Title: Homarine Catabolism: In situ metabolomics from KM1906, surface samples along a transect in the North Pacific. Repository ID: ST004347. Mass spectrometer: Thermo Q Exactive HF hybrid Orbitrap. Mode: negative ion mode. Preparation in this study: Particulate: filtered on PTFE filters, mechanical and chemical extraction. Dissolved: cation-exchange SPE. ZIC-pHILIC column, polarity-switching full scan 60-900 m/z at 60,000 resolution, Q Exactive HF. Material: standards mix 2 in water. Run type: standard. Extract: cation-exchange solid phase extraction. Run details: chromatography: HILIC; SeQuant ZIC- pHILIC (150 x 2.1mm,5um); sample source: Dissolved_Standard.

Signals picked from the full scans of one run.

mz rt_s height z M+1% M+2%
116.024 1276 1.6e5 - - -
108.056 1276 1.0e5 - - -
227.008 1276 9.4e4 - - -
216.089 1276 8.8e4 - - -
168.041 1276 8.7e4 - - -
184.062 1276 8.0e4 - - -
283.629 1276 7.0e4 - - -
246.930 1277 7.7e4 - - -
300.904 1277 6.5e4 - - -
66.009 1278 3.2e5 - - -
99.019 1278 1.8e5 - - -
137.035 1278 1.6e5 - - -
198.078 1278 1.4e5 - - -
84.019 1278 1.3e5 - - -
161.046 1278 1.3e5 - - -
72.992 1278 1.1e5 - - -
120.019 1278 1.1e5 - - -
150.030 1278 1.0e5 - - -
76.003 1278 8.9e4 - - -
188.057 1278 8.2e4 - - -
310.902 1278 7.8e4 - - -
110.024 1278 7.4e4 - - -
147.030 1278 6.4e4 - - -
131.035 1279 3.3e5 - - -
133.051 1279 3.2e5 - - -
118.040 1279 3.1e5 - - -
123.055 1279 3.1e5 - - -
125.035 1279 3.1e5 - - -
130.040 1279 3.0e5 - - -
97.040 1279 3.0e5 - - -
111.055 1279 3.0e5 - - -
175.062 1279 2.9e5 - - -
121.040 1279 2.7e5 - - -
108.019 1279 2.6e5 - - -
65.997 1279 2.6e5 - - -
157.051 1279 2.5e5 - - -
159.067 1279 2.3e5 - - -
138.066 1279 2.3e5 - - -
149.046 1279 2.2e5 - - -
90.009 1279 2.1e5 - - -
162.066 1279 2.0e5 - - -
140.046 1279 1.8e5 - - -
187.062 1279 1.6e5 - - -
172.062 1279 1.5e5 - - -
146.035 1279 1.5e5 - - -
114.019 1279 1.5e5 - - -
178.061 1279 1.4e5 - - -
139.050 1279 1.2e5 - - -
96.056 1279 1.2e5 - - -
164.082 1279 1.1e5 - - -
123.019 1279 1.1e5 - - -
193.073 1279 9.8e4 - - -
87.019 1279 9.6e4 - - -
191.057 1279 8.7e4 - - -
72.008 1279 7.9e4 - - -
151.050 1279 7.6e4 - - -
148.025 1279 7.3e4 - - -
141.030 1279 6.6e4 - - -
135.019 1279 5.6e4 - - -
227.202 1281 6.3e4 - - -
88.003 1281 6.1e4 - - -
157.086 1281 5.4e4 - - -
91.980 1281 4.9e4 - - -
124.044 1281 4.8e4 - - -
143.070 1282 4.7e4 - - -
93.000 1282 4.6e4 - - -
90.970 1284 3.5e5 - - -
135.035 1285 7.4e4 - - -
272.922 1286 1.1e5 - - -
154.061 1286 7.7e4 - - -
328.879 1286 7.1e4 - - -
185.082 1286 6.3e4 - - -
212.235 1287 2.3e5 - - -
112.984 1287 1.1e5 - - -
93.019 1287 8.0e4 - - -
123.055 1288 3.2e5 - - -
95.024 1288 3.1e5 - - -
171.067 1288 3.1e5 - - -
130.040 1288 2.9e5 - - -
175.062 1288 2.8e5 - - -
159.067 1288 2.6e5 - - -
82.040 1288 2.3e5 - - -
149.046 1288 2.2e5 - - -
186.078 1288 2.0e5 - - -
120.971 1288 1.7e5 - - -
140.046 1288 1.7e5 - - -
212.240 1288 1.4e5 - - -
173.046 1288 1.4e5 - - -
127.050 1288 1.3e5 - - -
134.071 1288 1.1e5 - - -
138.030 1288 1.1e5 - - -
146.071 1288 1.1e5 - - -
123.019 1288 9.8e4 - - -
135.030 1288 8.5e4 - - -
178.061 1288 8.0e4 - - -
63.961 1288 7.9e4 - - -
146.097 1288 6.9e4 - - -
124.001 1288 4.5e4 - - -
107.024 1289 2.6e5 - - -
211.278 1289 1.7e5 - - -
414.845 1290 1.5e5 - - -
249.977 1290 8.3e4 - - -
117.928 1291 8.1e4 - - -
154.959 1292 1.3e5 - - -
157.011 1292 9.4e4 - - -
227.008 1293 9.9e4 - - -
310.877 1294 7.9e4 - - -
74.993 1295 9.4e4 - - -
63.961 1295 8.6e4 - - -
227.012 1296 9.4e4 - - -
112.039 1296 5.1e4 - - -
117.018 1296 2.1e5 - - -
172.970 1296 1.9e5 - - -
112.998 1296 8.5e4 - - -
123.978 1296 6.2e4 - - -
72.992 1297 8.6e4 - - -
146.071 1298 1.4e5 - - -
161.082 1298 9.5e4 - - -
176.046 1298 7.7e4 - - -
108.056 1298 7.5e4 - - -
151.062 1298 7.1e4 - - -
123.055 1299 3.3e5 - - -
61.001 1299 2.8e5 - - -
147.067 1299 2.4e5 - - -
184.007 1299 1.7e5 - - -
520.809 1299 1.3e5 - - -
185.082 1299 9.6e4 - - -
174.078 1299 9.4e4 - - -
137.940 1299 8.0e4 - - -
160.062 1299 7.9e4 - - -
132.019 1299 7.3e4 - - -
112.984 1300 1.3e5 - - -
283.630 1300 7.9e4 - - -
211.062 1300 6.6e4 - - -
129.030 1300 6.5e4 - - -
119.024 1301 3.0e5 - - -
90.009 1301 2.8e5 - - -
177.078 1301 2.0e5 - - -
172.062 1301 1.6e5 - - -
89.013 1301 1.4e5 - - -
228.088 1301 1.0e5 - - -
158.046 1301 1.0e5 - - -
156.056 1301 9.7e4 - - -
215.068 1301 7.8e4 - - -
108.039 1302 8.7e4 - - -
92.032 1302 6.8e4 - - -
118.941 1302 5.6e4 - - -
96.984 1303 1.1e5 - - -
328.879 1303 7.9e4 - - -
300.905 1303 7.0e4 - - -
210.078 1304 8.5e4 - - -
115.029 1304 6.7e4 - - -
71.013 1304 6.4e4 - - -
186.078 1306 3.3e5 - - -
162.066 1306 2.7e5 - - -
138.066 1306 2.7e5 - - -
187.062 1306 2.7e5 - - -
144.056 1306 2.0e5 - - -
116.024 1306 1.9e5 - - -
198.078 1306 1.6e5 - - -
135.055 1306 1.6e5 - - -
193.073 1306 1.6e5 - - -
96.056 1306 1.4e5 - - -
110.043 1306 1.4e5 - - -
174.067 1306 1.4e5 - - -
134.071 1306 1.3e5 - - -
184.062 1306 1.2e5 - - -
135.030 1306 8.8e4 - - -
84.027 1306 8.4e4 - - -
180.077 1306 8.3e4 - - -
154.061 1306 8.2e4 - - -
115.014 1306 6.3e4 - - -
126.030 1306 5.9e4 - - -
100.003 1306 5.6e4 - - -
178.933 1307 8.4e4 - - -
140.965 1307 5.8e4 - - -
61.036 1308 7.9e4 - - -
61.037 1308 7.1e4 - - -
171.102 1308 6.4e4 - - -
354.878 1308 1.3e5 - - -
180.957 1309 1.3e5 - - -
118.008 1309 1.3e5 - - -
194.952 1309 9.1e4 - - -
80.011 1310 1.7e5 - - -
436.828 1310 7.1e4 - - -
112.998 1310 6.6e4 - - -
204.913 1311 1.6e5 - - -
249.977 1311 8.3e4 - - -
167.057 1311 7.0e4 - - -
124.001 1311 6.0e4 - - -
143.070 1312 5.9e4 - - -
198.078 1313 1.4e5 - - -
460.843 1313 7.1e4 - - -
294.912 1313 6.6e4 - - -
254.919 1314 1.8e5 - - -
216.089 1314 1.3e5 - - -
178.061 1314 1.3e5 - - -
206.950 1314 9.6e4 - - -
185.083 1314 9.0e4 - - -
224.915 1314 6.4e4 - - -
166.957 1315 3.2e5 - - -
123.055 1315 3.2e5 - - -
159.067 1315 3.1e5 - - -
189.078 1315 3.0e5 - - -
184.967 1315 1.9e5 - - -
61.001 1315 1.8e5 - - -
225.089 1315 9.9e4 - - -
228.088 1315 8.2e4 - - -
162.030 1315 7.4e4 - - -
176.046 1315 6.4e4 - - -
78.958 1315 4.3e4 - - -
310.878 1316 1.2e5 - - -
440.860 1316 9.6e4 - - -
161.082 1316 9.2e4 - - -
160.062 1316 7.9e4 - - -
210.078 1316 6.2e4 - - -
376.860 1317 1.3e5 - - -
312.915 1317 9.7e4 - - -
140.977 1317 8.5e4 - - -
